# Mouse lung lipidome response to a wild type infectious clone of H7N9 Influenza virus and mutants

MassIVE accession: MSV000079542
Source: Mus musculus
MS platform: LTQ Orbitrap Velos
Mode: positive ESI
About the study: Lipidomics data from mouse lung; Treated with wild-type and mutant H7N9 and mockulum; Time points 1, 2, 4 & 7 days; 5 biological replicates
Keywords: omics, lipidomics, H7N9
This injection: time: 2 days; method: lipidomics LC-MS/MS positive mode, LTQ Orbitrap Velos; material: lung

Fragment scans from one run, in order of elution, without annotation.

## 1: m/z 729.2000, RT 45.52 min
MZ:
184.0167 185.0847 545.5629 582.1925 588.6562 598.6211 630.7934 631.7125 653.5190 668.3774 669.5643 670.6035 671.6669 683.5511 684.6746 711.0114 711.7509 712.6005
Rel. Int.:
100.0 8.7 3.1 2.1 3.0 2.3 3.0 2.9 2.4 6.7 24.6 8.7 2.8 14.8 17.6 5.9 11.2 2.9

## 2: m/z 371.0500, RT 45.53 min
MZ:
129.0289 147.1271 195.0503 241.1152 259.1924 295.0070 311.0398 329.0046 353.2138 355.0991
Rel. Int.:
4.4 3.7 11.2 4.2 15.1 4.6 4.3 45.8 11.2 100.0

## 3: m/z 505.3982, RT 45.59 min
MZ:
282.0757 283.0552 339.3486 351.3075 393.4267 406.4573 417.2306 424.3499 445.5072 447.3552 448.3370 449.4028 459.4973 460.3871 463.2831 469.5115 470.4686 486.5853 487.5016 488.3669 489.2502 497.1437
Rel. Int.:
10.1 22.0 8.3 11.7 6.3 6.6 14.5 6.6 13.6 9.5 7.3 7.4 23.8 94.3 6.2 18.3 13.9 14.9 100.0 33.5 11.1 10.6

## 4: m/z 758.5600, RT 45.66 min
MZ:
183.9720 184.9303 185.9655 281.0769 429.0918 503.0702 699.5186 740.6909
Rel. Int.:
100.0 26.3 9.2 8.4 4.6 10.8 2.7 4.5

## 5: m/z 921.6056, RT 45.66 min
MZ:
96.0807 219.1736 311.2361 338.2470 411.2022 467.2636 485.2745 685.4304 703.4400 865.5458 903.5950 921.6075
Rel. Int.:
1.6 19.5 4.2 5.4 2.4 71.3 7.1 8.3 21.2 1.7 2.6 100.0

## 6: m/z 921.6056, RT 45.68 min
MZ:
338.2158 411.1861 467.2636 467.8811 685.4598 703.4618 865.6165 903.6141
Rel. Int.:
6.3 3.1 100.0 7.7 24.6 16.2 4.5 9.3

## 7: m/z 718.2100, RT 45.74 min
MZ:
184.0014 355.2855 356.0604 357.0915 373.1092 388.3599 447.1395 478.5447 533.4973 556.7773 575.6460 577.5526 620.5891 657.6571 658.6492 659.5839 660.5609 672.8228 683.3298 699.7754 700.6326 701.6093
Rel. Int.:
100.0 8.4 5.2 4.9 10.4 6.1 3.8 3.7 3.6 5.8 3.9 20.3 11.2 6.2 5.8 8.5 3.8 3.6 8.3 13.2 27.3 4.6

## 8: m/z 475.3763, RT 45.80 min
MZ:
99.0989 113.0438 141.0556 148.9843 155.1320 167.1353 169.0644 287.9258 289.1056 303.0952 307.2279 317.0895 321.2643 335.3089 412.3333 417.4236 419.3239 430.4235 457.3696 458.3496
Rel. Int.:
31.5 24.2 58.5 14.6 29.3 3.8 37.0 2.4 100.0 54.3 41.9 61.0 17.1 16.2 4.4 2.0 15.3 2.5 14.9 2.6

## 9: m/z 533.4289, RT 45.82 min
MZ:
271.1025 307.3669 308.1792 345.1630 393.2059 403.3002 432.2652 433.2592 434.3801 439.2614 445.3834 459.4437 470.4789 473.4568 474.5708 475.4278 487.2979 488.4566 497.4401 515.4402 516.4815 524.8727
Rel. Int.:
3.9 11.5 4.2 3.5 8.8 5.2 5.0 4.1 8.5 4.0 8.7 16.7 5.4 30.1 11.5 6.5 5.5 52.2 6.7 100.0 32.1 4.7

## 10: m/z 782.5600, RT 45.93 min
MZ:
183.9958 184.9695 186.0016 565.6333 597.6346 599.5394 641.6078 723.5624 764.6409
Rel. Int.:
100.0 30.6 11.2 4.1 2.2 3.8 4.2 14.6 3.4

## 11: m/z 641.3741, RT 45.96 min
MZ:
194.9881 284.1136 301.2566 341.3519 355.3788 367.4366 456.4134 477.3891 517.4733 536.5387 550.5690 565.3647 567.3616 578.4932 580.7007 581.3715 582.4839 583.5012 596.5518 606.5638 623.3502 624.4173
Rel. Int.:
100.0 6.2 6.0 8.4 33.0 6.0 4.6 6.3 8.8 5.7 4.8 7.1 6.7 16.1 6.5 9.6 10.5 9.4 22.5 7.1 53.4 21.2

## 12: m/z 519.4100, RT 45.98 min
MZ:
123.1064 275.1464 281.1067 389.2614 391.3802 420.4603 431.4818 445.4146 456.3408 459.3043 460.2742 461.4238 463.4080 474.1084 474.8412 483.5194 492.6858 500.7084 501.5159 502.4110 503.2568 511.2001
Rel. Int.:
7.5 8.3 18.5 8.6 7.4 7.7 8.8 8.6 12.7 23.6 11.9 24.3 7.2 72.4 8.0 15.3 9.1 28.3 100.0 41.6 41.0 11.1

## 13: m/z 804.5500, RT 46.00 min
MZ:
183.9876 361.3309 444.3321 503.2158 552.3120 566.4036 605.6332 619.6672 620.5605 621.5475 663.6534 717.5256 741.5031 744.5269 745.5072 746.5183 785.8448 786.6211 787.6477
Rel. Int.:
100.0 2.3 5.6 3.3 3.2 2.6 9.1 48.3 4.9 9.6 5.9 3.6 4.6 20.1 51.9 5.7 4.3 18.5 4.6

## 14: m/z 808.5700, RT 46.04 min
MZ:
184.0076 184.9770 186.0654 591.5358 623.5620 667.6862 749.6515 790.3899
Rel. Int.:
100.0 23.0 6.5 2.8 29.0 2.5 4.2 3.9

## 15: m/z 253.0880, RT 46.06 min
MZ:
121.1342 140.0296 143.0513 147.1536 151.0925 155.1090 161.1221 169.1371 175.0235 177.1208 179.1136 193.0706 193.9421 194.9751 196.1041 197.0420 207.0911 207.9496 209.0923 210.9232 217.1650 235.1031
Rel. Int.:
3.9 3.6 2.4 2.5 2.6 2.7 3.6 9.6 4.8 4.3 7.1 24.0 4.4 83.5 2.7 7.8 17.7 3.6 3.1 100.0 29.7 95.1

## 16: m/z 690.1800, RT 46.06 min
MZ:
184.0724 185.0763 223.0627 224.0628 225.0570 281.0502 282.0543 283.0464 285.0085 287.0052 299.0611 300.0605 301.0579 355.0674 356.0700 357.0660 358.0670 359.0633 361.0221
Rel. Int.:
100.0 7.8 7.6 3.5 5.2 3.3 2.4 4.5 2.2 3.9 2.3 2.6 5.7 4.2 3.7 14.8 7.2 6.9 2.0

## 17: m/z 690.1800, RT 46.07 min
MZ:
183.9673 184.9274 268.9791 283.0352 355.0937 356.0369 357.0398 358.0415 359.0171 371.0610 372.1250 373.0721 374.0621 375.0690 431.1344 432.1513 433.0803 548.3430 549.4716 671.5197 672.5065 673.1979
Rel. Int.:
100.0 8.7 6.4 4.6 33.3 35.0 96.8 37.9 42.1 26.8 29.0 89.1 40.6 48.3 7.8 7.1 9.2 12.0 12.1 14.0 20.2 13.8

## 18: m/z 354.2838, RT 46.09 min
MZ:
103.0580 175.0394 266.9779 309.2559 336.3843 337.2379
Rel. Int.:
100.0 73.7 14.8 2.5 8.6 35.0

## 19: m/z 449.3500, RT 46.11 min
MZ:
85.0946 99.0762 100.1211 141.0520 142.0764 143.1007 149.0078 150.0793 290.2294 291.1791 307.3664 308.2451 309.2435 386.3317 389.2370 391.3387 403.3355 404.3256 413.4042 431.3612 432.3194 433.2044
Rel. Int.:
29.4 25.3 13.1 89.6 71.1 17.9 8.4 3.5 100.0 97.1 10.3 23.6 38.4 6.0 10.8 11.2 9.4 11.9 4.1 64.7 10.7 13.3

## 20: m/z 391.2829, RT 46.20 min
MZ:
113.0602 148.9774 166.9789 261.1447 279.1265 373.3854
Rel. Int.:
32.8 100.0 26.1 18.5 98.0 8.9

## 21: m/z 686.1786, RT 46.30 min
MZ:
149.0441 223.0625 225.0418 266.9980 281.0501 285.0085 297.0816 299.0605 341.0168 355.0684 359.0273 371.0990 429.0866
Rel. Int.:
3.6 48.7 16.9 3.9 37.4 22.8 6.0 47.9 6.9 100.0 13.1 2.8 16.6

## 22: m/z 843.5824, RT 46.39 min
MZ:
184.0591 221.0276 518.4137 519.3975 559.1561 583.6187 603.4091 651.5935 656.7012 657.8352 658.6982 672.4734 719.6768 742.6263 756.4131 758.5576 780.5825 783.6294 784.7140 800.7201 807.6859 825.7163
Rel. Int.:
9.7 9.3 17.3 11.4 10.2 100.0 8.4 55.3 19.4 36.0 64.1 8.8 14.5 9.9 10.8 11.3 8.8 25.8 14.7 11.5 9.9 43.1

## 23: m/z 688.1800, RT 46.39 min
MZ:
184.0717 223.0624 224.0628 225.0431 226.0432 227.0379 281.0504 282.0513 283.0473 285.0083 287.0069 299.0599 300.0608 301.0570 355.0685 356.0682 357.0660 359.0303 360.0255 361.0257 429.0887 431.0835
Rel. Int.:
19.7 72.6 20.9 34.6 9.9 7.8 48.6 12.5 34.4 25.4 15.9 56.3 22.3 31.1 95.9 38.6 100.0 6.8 7.5 9.2 7.5 21.3

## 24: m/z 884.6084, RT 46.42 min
MZ:
258.1179 261.9407 609.5580 627.6307 629.5055 699.6339 737.5688 752.6262 778.5261 783.6268 792.8311 797.5433 798.9460 802.6156 823.8849 824.7021 826.7040 828.5270 852.5104 866.0052 866.7250 867.6379
Rel. Int.:
50.3 7.6 5.1 100.0 6.4 46.8 7.3 4.3 15.3 41.8 4.3 88.5 5.3 50.2 5.2 8.8 7.0 8.9 7.0 4.9 31.6 11.8

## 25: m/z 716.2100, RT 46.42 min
MZ:
110.0529 155.0095 180.8437 184.0723 195.8126 211.0361 227.9878 234.0887 263.3018 267.1711 292.2024 357.0648 395.3372 451.3378 501.7269 539.8199 554.6184 559.1859 576.2950
Rel. Int.:
4.1 14.9 4.4 100.0 4.4 5.6 5.5 4.4 3.6 4.7 4.7 4.9 4.6 4.8 4.6 4.1 4.9 4.5 4.0

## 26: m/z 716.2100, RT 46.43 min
MZ:
184.0478 355.1809 356.0815 357.0602 371.1047 372.0813 373.1677 375.2465 429.2000 445.1773 540.4149 573.5923 574.5267 575.5497 579.6328 609.3414 656.6931 657.6494 671.5665 697.6323 698.7043 699.5525
Rel. Int.:
48.5 36.8 24.6 51.9 35.3 19.0 49.2 5.7 13.8 8.5 5.9 10.2 28.0 100.0 8.7 7.3 12.4 6.6 10.8 9.4 18.6 8.4

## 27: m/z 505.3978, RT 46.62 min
MZ:
151.1926 283.1358 347.3406 364.2787 376.1804 388.3539 417.1980 442.3232 443.4613 445.3694 447.3051 449.3305 459.3934 460.3796 461.2924 463.0644 469.5015 487.5003 488.4275 494.4641 496.8370 497.5392
Rel. Int.:
9.1 19.6 7.7 11.5 8.1 6.9 7.2 9.8 6.4 10.7 19.0 6.6 10.4 77.2 11.2 14.9 8.4 100.0 20.2 9.0 12.8 10.9

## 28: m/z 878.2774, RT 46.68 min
MZ:
223.0214 267.0295 281.0158 297.0763 341.0609 355.0501 371.1480 429.0885 445.1521 503.1214 519.0992 577.1175 593.0513 695.5955 791.5609 814.6171 815.2441 818.7112 819.6692 860.5753
Rel. Int.:
4.6 7.8 24.6 5.6 10.8 100.0 31.0 27.6 29.6 31.8 8.6 11.7 2.4 4.7 5.6 12.3 38.3 2.6 11.7 2.9

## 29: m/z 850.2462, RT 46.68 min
MZ:
114.9006 120.9657 124.0352 155.9052 162.0143 170.0471 184.0730 195.0408 222.0127 223.0161 224.0198 234.2058 269.7519 285.0067 355.0741 359.0243 442.2007 550.6039 566.8528 638.6636 651.5169 669.4402
Rel. Int.:
6.2 9.5 7.2 6.1 6.9 7.0 37.0 6.3 100.0 13.0 8.2 7.1 7.2 6.8 12.9 7.6 7.1 6.6 6.5 6.1 11.5 6.8

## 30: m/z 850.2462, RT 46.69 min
MZ:
221.9325 223.0021 266.9396 281.0648 297.0421 341.0613 355.0245 371.0535 389.0021 429.0600 445.0674 503.1136 519.1111 576.9792 593.3071 650.0345 650.6694 748.5283 749.5519 799.0619 814.5530 815.2297
Rel. Int.:
13.0 3.2 6.1 14.7 2.9 9.1 75.3 26.8 3.1 18.8 27.1 21.1 8.8 17.6 3.4 2.7 6.6 8.6 4.3 3.0 29.5 100.0

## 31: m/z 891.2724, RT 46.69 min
MZ:
369.2133 501.5096 519.6702 572.4064 606.2449 607.2615 631.5522 703.6788 705.6743 706.7383 752.6605 793.6710 803.4373 805.8368 809.5504 830.6582 853.5747 859.7361 872.7371 873.7150 874.6831 878.4956
Rel. Int.:
24.9 27.4 22.0 25.0 44.3 34.8 26.2 21.1 100.0 37.3 20.7 21.0 30.4 34.0 59.8 48.0 20.3 23.8 80.9 95.4 21.8 21.5

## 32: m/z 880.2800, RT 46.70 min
MZ:
281.0496 282.9779 355.0198 356.0070 357.0353 371.1487 372.0598 373.1180 429.0755 430.1441 431.0877 445.1602 446.1769 447.1546 503.1073 504.2153 505.0842 793.6232 816.2662 817.1821 820.7346 821.7266
Rel. Int.:
31.4 10.8 100.0 42.4 63.1 29.4 16.9 16.1 19.2 13.0 25.0 30.3 13.5 32.5 13.7 14.5 31.2 46.3 18.7 87.2 17.2 11.3

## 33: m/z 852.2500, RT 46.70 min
MZ:
281.0136 341.0588 355.1167 356.0329 357.0781 371.1405 372.1386 373.1481 429.0526 430.1728 431.0840 445.1519 446.1075 447.1002 503.0802 504.1348 505.1778 521.2062 579.1667 793.6101 801.1213 817.1058
Rel. Int.:
6.0 2.8 24.6 13.8 24.3 8.4 5.0 6.2 6.1 4.0 8.1 6.1 4.6 8.4 6.7 4.5 7.9 3.8 7.0 6.0 4.6 100.0

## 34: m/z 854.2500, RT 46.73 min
MZ:
184.0212 283.0652 355.0731 356.0626 357.0311 358.0957 359.0145 373.0727 431.1581 446.2125 447.1877 448.0942 504.2898 505.2044 506.1246 579.0472 581.1439 669.4652 794.6389 795.5374 817.2579 819.0839
Rel. Int.:
5.8 7.2 15.9 15.3 20.1 10.1 6.2 8.1 5.6 5.0 8.9 4.6 4.5 5.1 6.3 5.2 5.9 5.4 9.2 6.3 6.4 100.0

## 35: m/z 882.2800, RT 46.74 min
MZ:
281.0857 283.0736 343.0213 355.1000 356.1356 357.0333 358.1544 359.1007 372.0875 373.0177 431.1676 432.1488 447.1736 505.2291 507.1939 580.3987 621.5568 794.6361 795.6047 818.4633 819.3029 864.6497
Rel. Int.:
27.3 25.2 22.1 62.4 45.0 100.0 37.7 32.7 22.6 37.6 34.2 17.3 34.5 39.7 28.7 19.9 17.5 41.6 67.0 36.9 96.3 17.3

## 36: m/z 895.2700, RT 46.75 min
MZ:
387.6565 445.3348 612.6005 635.6798 651.6387 656.6068 709.6062 710.7179 758.7357 777.4811 795.4561 800.6707 809.7026 835.5768 836.4603 837.5348 850.7737 851.7672 875.9980 876.6361 877.4929 878.7168
Rel. Int.:
19.9 21.5 22.4 37.6 26.6 23.5 28.4 30.7 35.4 20.7 20.6 20.2 22.1 100.0 71.9 31.6 22.0 37.2 21.6 36.3 55.3 25.2

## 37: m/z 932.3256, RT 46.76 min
MZ:
286.9894 287.9926 305.0003 770.4696
Rel. Int.:
100.0 18.0 5.4 2.1

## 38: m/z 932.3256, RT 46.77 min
MZ:
269.2753 286.9697 288.0067 348.1309 349.2973 528.4671 627.6313 648.4214 668.6901 696.6815 754.3627 770.6902 808.6223 845.6498 847.6632 858.6960 870.6079 872.5919 874.5659 913.8364 914.7227 915.8972
Rel. Int.:
3.8 100.0 10.8 8.9 3.0 2.3 40.5 5.0 3.6 2.5 2.6 3.1 2.4 5.5 8.3 2.7 2.5 12.9 7.7 6.6 10.9 3.0

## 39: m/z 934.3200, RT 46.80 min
MZ:
282.9939 287.0103 287.9978 488.3603 629.6230 649.3233 650.2439 670.7531 673.5485 674.6011 692.5189 730.6019 772.4824 818.5317 823.6154 828.5557 872.6709 875.6219 876.7759 898.5996 916.5459 917.6207
Rel. Int.:
11.3 100.0 32.4 15.3 71.8 11.2 15.2 14.5 14.3 55.1 12.0 10.1 14.1 21.9 10.2 14.3 10.2 12.9 25.0 12.0 61.5 16.8

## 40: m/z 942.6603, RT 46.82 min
MZ:
682.8087 699.5634 715.1934 743.9844 757.7302 768.6761 778.5842 780.4711 797.4636 802.6743 826.6420 842.7578 855.4034 857.5366 866.1467 868.6497 883.6378 884.3824 904.6918 906.3562 924.6545 925.6637
Rel. Int.:
15.6 10.5 10.7 17.9 25.2 12.1 11.2 26.4 11.6 67.7 10.5 13.9 15.3 15.2 13.8 21.5 23.9 17.8 11.2 19.3 100.0 15.3

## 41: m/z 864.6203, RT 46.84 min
MZ:
120.9657 124.9997 146.9811 184.0725 207.9975 219.9661 222.0128 237.9879 343.1926 370.1713 477.2322 479.1882 548.2084 574.4870 580.2300 588.3442 596.4689 665.5077 720.4639 763.4873 779.5350 806.5021
Rel. Int.:
4.5 3.8 14.7 100.0 10.5 4.0 18.2 29.5 4.8 3.6 4.5 4.4 2.5 3.8 2.4 2.9 14.2 16.5 7.9 2.6 5.1 27.2

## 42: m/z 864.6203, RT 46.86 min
MZ:
184.0499 237.9449 355.1256 540.5779 560.3505 580.2843 665.6414 679.6343 723.7156 763.5560 772.6383 777.5283 779.5720 804.6343 805.5273 806.5844 807.6277 828.8033 832.6931 846.0004 846.6465 847.6787
Rel. Int.:
10.3 20.0 7.6 6.5 18.8 14.1 37.0 63.5 11.6 53.2 7.1 10.4 80.2 21.4 17.9 100.0 5.8 8.7 9.1 5.5 30.0 4.8

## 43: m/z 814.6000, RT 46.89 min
MZ:
183.9875 544.3462 627.5857 628.6294 629.5533 673.5450 674.5822 754.5988 755.4622 756.5820 782.6405 796.5988
Rel. Int.:
7.7 7.4 6.4 10.0 96.3 100.0 3.4 4.5 7.6 5.4 3.1 8.0

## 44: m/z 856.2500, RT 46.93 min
MZ:
124.9994 184.0726 769.4709
Rel. Int.:
3.9 100.0 4.2

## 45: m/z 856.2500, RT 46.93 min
MZ:
184.0148 283.0780 355.1226 356.1231 357.0461 358.0695 359.1221 373.1109 433.2160 447.0846 449.1286 507.1777 671.6423 672.6603 673.6294 755.6232 769.5387 796.5764 797.6471 821.1433 838.6659 856.2587
Rel. Int.:
20.1 1.0 0.9 1.5 3.2 2.1 2.9 1.0 0.9 1.2 1.0 1.4 3.7 2.2 1.5 0.9 12.1 9.6 4.7 13.1 1.0 100.0

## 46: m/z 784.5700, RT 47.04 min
MZ:
183.9696 184.9715 185.9688 643.5159 686.5359 724.5564 725.5033 726.5526 741.5447 766.7279
Rel. Int.:
100.0 21.9 6.4 7.7 2.3 6.2 16.1 7.3 3.9 3.8

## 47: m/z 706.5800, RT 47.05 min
MZ:
124.9993 184.0725 185.0761 186.0769
Rel. Int.:
2.7 100.0 17.6 13.0

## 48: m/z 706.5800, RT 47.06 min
MZ:
184.0260 185.0393 186.0267 187.0222 688.6066
Rel. Int.:
100.0 32.3 27.2 2.8 16.0

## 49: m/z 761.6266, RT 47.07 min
MZ:
184.0086 184.9959 523.3233 576.5639 578.5455 589.5750 619.6527 620.5338 621.7097 637.5646 638.5558 663.5928 701.5482 702.5231 703.5404 717.4669 718.5580 719.4824 725.6467 726.7427 743.5299 744.6071
Rel. Int.:
100.0 14.7 2.9 14.1 3.0 2.9 3.9 35.0 4.6 2.8 3.8 3.3 5.0 26.4 2.8 3.5 32.0 4.0 9.2 3.0 17.2 4.4

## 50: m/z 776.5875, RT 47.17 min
MZ:
183.9879 392.2876 503.2199 591.6252 593.5155 635.5322 636.4335 650.6145 652.4941 697.5737 713.7252 716.5822 717.4512 718.5978 733.5930 741.0182 758.5071 759.5764
Rel. Int.:
27.1 4.2 2.4 10.8 3.1 100.0 2.2 6.3 3.9 3.6 2.2 2.4 21.2 38.6 3.9 3.1 24.7 2.3

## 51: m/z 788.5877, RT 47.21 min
MZ:
184.0618 550.4395 603.6068 604.4693 647.5901 729.5610 730.6101 745.6270 769.8776 770.7078
Rel. Int.:
36.6 2.2 100.0 2.2 46.7 14.1 7.4 2.3 3.2 11.5

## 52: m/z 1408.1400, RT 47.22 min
MZ:
686.6590 703.5889 704.5867 705.5641 718.7286 719.7305 886.7129 887.6740 888.6481
Rel. Int.:
3.8 58.1 100.0 57.6 4.0 2.2 29.2 64.2 52.3

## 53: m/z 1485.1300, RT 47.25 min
MZ:
702.9987 703.6184 704.5876 717.6779 780.6298 781.7607 782.6343 796.6464 963.7523 964.7765 965.6871 966.6825
Rel. Int.:
2.0 50.4 3.4 3.5 2.7 7.7 78.0 9.0 2.5 9.0 100.0 2.2

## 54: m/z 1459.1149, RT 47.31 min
MZ:
703.6071 717.6322 756.5820 770.6104 939.6343 940.6780
Rel. Int.:
54.7 3.6 82.0 8.4 100.0 2.2

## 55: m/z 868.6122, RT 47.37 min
MZ:
184.0246 258.0292 324.2094 497.2887 563.7458 584.3611 608.4900 611.5699 653.6585 683.6794 685.6581 725.6691 767.4719 781.4884 783.3971 808.6909 809.6820 810.5734 812.6373 836.5831 850.0333 850.6952
Rel. Int.:
10.2 68.2 10.9 8.5 11.2 12.1 7.6 62.4 7.8 100.0 7.6 22.2 28.0 12.1 8.2 11.9 32.7 19.7 8.6 11.2 11.6 55.2

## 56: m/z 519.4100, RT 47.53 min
MZ:
184.0714 255.1711 264.2131 280.3115 281.1468 325.2917 420.4398 456.4071 459.3530 460.2705 461.4338 473.4153 474.2949 475.4311 483.5806 500.4839 501.4239 502.5229 503.4675
Rel. Int.:
3.9 2.5 2.3 4.4 4.5 2.8 2.1 2.9 8.9 3.7 4.9 2.2 16.8 2.4 3.4 12.0 37.9 100.0 4.6

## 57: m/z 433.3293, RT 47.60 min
MZ:
98.9840 149.0229 208.9523 210.9496 238.9987 415.3427
Rel. Int.:
100.0 40.2 7.2 13.4 2.4 2.3

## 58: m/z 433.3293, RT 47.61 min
MZ:
85.0725 99.0528 127.0570 140.9880 148.9304 210.9152 238.9917 275.1069 287.9026 289.1141 293.1002 307.2078 319.0273 320.8766 321.9423 322.8877 323.9773 370.3404 388.1863 414.3740 415.3150 416.3725
Rel. Int.:
33.9 19.4 64.6 53.1 18.7 4.1 4.1 100.0 4.1 94.2 36.8 20.5 4.9 46.9 3.9 36.6 2.8 2.6 4.3 7.7 27.0 7.4

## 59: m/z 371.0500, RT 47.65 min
MZ:
111.0247 129.0113 147.0173 161.0119 194.9762 203.0876 241.1295 259.1519 268.2748 268.9546 286.9721 295.0049 311.0392 313.1683 325.2673 326.2382 329.0038 353.0900 354.0911 355.0776 362.2414 362.8711
Rel. Int.:
3.0 12.9 12.1 2.1 27.4 2.8 12.9 34.6 3.3 5.1 2.8 12.0 9.4 2.8 3.0 5.6 100.0 35.0 2.3 50.4 8.4 3.2

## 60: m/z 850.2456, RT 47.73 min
MZ:
184.0409 266.9919 281.0580 297.0629 340.9827 355.0134 371.0480 389.1366 429.0549 445.0848 503.0629 512.3434 519.1725 576.9474 593.1711 665.6534 790.5905 791.6735 813.4424 815.1128 831.7072 832.6254
Rel. Int.:
5.3 7.5 15.8 6.0 8.0 63.3 20.6 5.6 22.7 24.1 18.6 14.0 9.0 16.4 3.4 10.2 9.2 6.7 5.1 100.0 5.0 15.4

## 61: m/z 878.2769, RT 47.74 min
MZ:
184.0645 223.0092 266.9894 280.9945 341.0075 355.0518 371.0275 429.0852 445.0930 503.0573 519.2065 577.1918 593.0472 693.5023 695.6128 791.5905 813.7115 815.1322 818.6027 819.6127 859.7001 860.6653
Rel. Int.:
4.2 3.6 9.8 20.1 8.4 100.0 25.9 20.4 24.4 24.5 8.8 9.2 4.5 3.1 8.5 5.4 6.6 42.6 7.7 29.4 8.3 16.4

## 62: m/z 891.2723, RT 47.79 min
MZ:
311.8539 494.4326 554.3878 576.6779 611.6600 620.4064 628.8196 705.6488 706.7098 729.7692 790.6425 803.6914 806.5717 831.0081 831.6782 832.8646 833.7629 845.7891 847.7080 859.5767 873.0082 873.7742
Rel. Int.:
20.3 18.7 23.6 19.7 28.3 19.1 18.7 26.8 59.0 24.7 19.7 65.0 27.4 18.9 30.4 37.6 20.0 24.6 22.0 45.8 100.0 67.2

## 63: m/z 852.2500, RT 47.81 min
MZ:
184.0751 297.2913 355.0110 356.1552 357.1134 371.0936 372.0887 373.0883 447.1938 503.2438 504.2372 505.1179 577.2226 578.6104 579.3827 667.7437 765.6172 792.8458 793.6257 817.1147 833.6649 834.6056
Rel. Int.:
6.4 7.1 25.1 11.8 23.7 8.7 8.0 7.5 6.6 7.1 8.0 11.0 7.7 10.9 10.2 16.3 11.4 10.3 27.6 100.0 8.0 17.7
